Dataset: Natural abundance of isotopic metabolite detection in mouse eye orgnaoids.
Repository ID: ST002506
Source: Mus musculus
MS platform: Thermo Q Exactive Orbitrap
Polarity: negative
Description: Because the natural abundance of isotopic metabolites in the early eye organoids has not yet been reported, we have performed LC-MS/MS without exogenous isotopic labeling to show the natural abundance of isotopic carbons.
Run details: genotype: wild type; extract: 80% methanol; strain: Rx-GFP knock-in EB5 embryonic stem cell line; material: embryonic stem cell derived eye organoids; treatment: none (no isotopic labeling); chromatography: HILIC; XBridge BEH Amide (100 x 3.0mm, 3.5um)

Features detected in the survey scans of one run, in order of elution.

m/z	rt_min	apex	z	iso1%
559.028	2.76	4.0e4	-	-
132.076	2.76	3.8e4	-	-
653.304	2.79	1.6e5	1	42
485.008	2.79	7.8e4	-	-
397.227	2.79	7.2e4	-	-
409.146	2.79	6.4e4	-	-
183.011	2.79	5.1e4	-	-
423.162	2.79	4.5e4	-	-
112.048	2.79	4.2e4	-	-
100.947	2.79	3.8e4	-	-
122.024	2.82	1.1e5	-	-
483.011	2.82	1.0e5	-	-
130.082	2.82	1.0e5	-	-
661.441	2.82	9.8e4	1	58
393.172	2.82	9.2e4	-	-
405.269	2.82	4.9e4	-	-
204.964	2.82	3.8e4	-	-
170.112	2.82	3.7e4	-	-
441.252	2.82	3.4e4	-	-
168.989	2.85	1.9e5	-	-
304.993	2.85	9.1e4	-	-
315.137	2.85	7.2e4	-	-
332.174	2.85	4.9e4	-	-
62.021	2.85	4.0e4	-	-
92.128	2.85	3.8e4	-	-
283.111	2.87	1.7e5	-	-
614.312	2.87	9.0e4	-	-
212.979	2.87	7.2e4	-	-
309.153	2.87	6.6e4	-	-
195.066	2.87	6.2e4	-	-
277.145	2.87	4.7e4	-	-
156.001	2.87	4.6e4	-	-
141.924	2.87	4.1e4	-	-
187.007	2.90	5.3e5	-	-
403.178	2.90	3.7e5	1	24
419.151	2.90	2.6e5	-	-
80.965	2.90	2.1e5	-	-
158.082	2.90	2.1e5	-	-
682.298	2.90	1.5e5	-	-
799.014	2.90	1.2e5	-	-
80.963	2.90	1.1e5	-	-
695.365	2.90	1.1e5	-	-
126.056	2.90	7.4e4	-	-
678.301	2.93	5.7e5	1	39
89.028	2.93	5.3e5	-	-
725.326	2.93	4.4e5	1	47
74.025	2.93	3.7e5	-	-
671.270	2.93	3.0e5	1	42
626.347	2.93	3.0e5	1	33
77.372	2.93	2.5e5	-	-
628.327	2.93	1.8e5	1	43
677.106	2.93	1.6e5	1	67
77.370	2.93	1.5e5	-	-
183.005	2.93	1.5e5	-	-
151.061	2.93	1.5e5	-	-
273.134	2.93	1.1e5	-	-
598.314	2.93	1.0e5	-	-
743.490	2.93	8.5e4	-	-
819.092	2.93	7.9e4	-	-
131.084	2.93	7.0e4	-	-
767.492	2.93	6.8e4	-	-
817.508	2.93	6.6e4	-	-
181.072	2.93	6.4e4	-	-
145.080	2.93	5.1e4	-	-
571.096	2.96	6.9e5	1	48
621.407	2.96	6.2e5	1	35
77.259	2.96	4.6e5	-	-
612.332	2.96	3.6e5	1	36
418.227	2.96	3.3e5	-	-
299.026	2.96	2.4e5	-	-
829.117	2.96	2.3e5	1	79
783.133	2.96	2.3e5	1	61
204.946	2.96	2.2e5	-	-
819.523	2.96	2.2e5	1	55
164.072	2.96	2.2e5	-	-
769.508	2.96	2.1e5	1	46
795.523	2.96	1.8e5	1	38
793.507	2.96	1.7e5	1	48
821.538	2.96	1.7e5	1	39
319.159	2.96	1.6e5	-	-
507.336	2.96	1.5e5	-	-
213.015	2.96	1.5e5	-	-
206.944	2.96	1.4e5	-	-
644.321	2.96	1.4e5	1	33
797.538	2.96	1.3e5	-	-
240.064	2.96	1.3e5	-	-
241.063	2.96	1.3e5	-	-
285.182	2.96	1.3e5	-	-
521.082	2.96	1.1e5	-	-
540.271	2.96	9.7e4	-	-
299.044	2.96	9.4e4	-	-
376.188	2.96	9.2e4	-	-
116.046	2.96	8.5e4	-	-
126.067	2.96	8.3e4	-	-
349.038	2.96	7.7e4	-	-
281.143	2.96	7.5e4	-	-
180.114	2.96	7.0e4	-	-
801.084	2.96	6.9e4	-	-
182.009	2.96	6.4e4	-	-
130.083	2.96	6.0e4	-	-
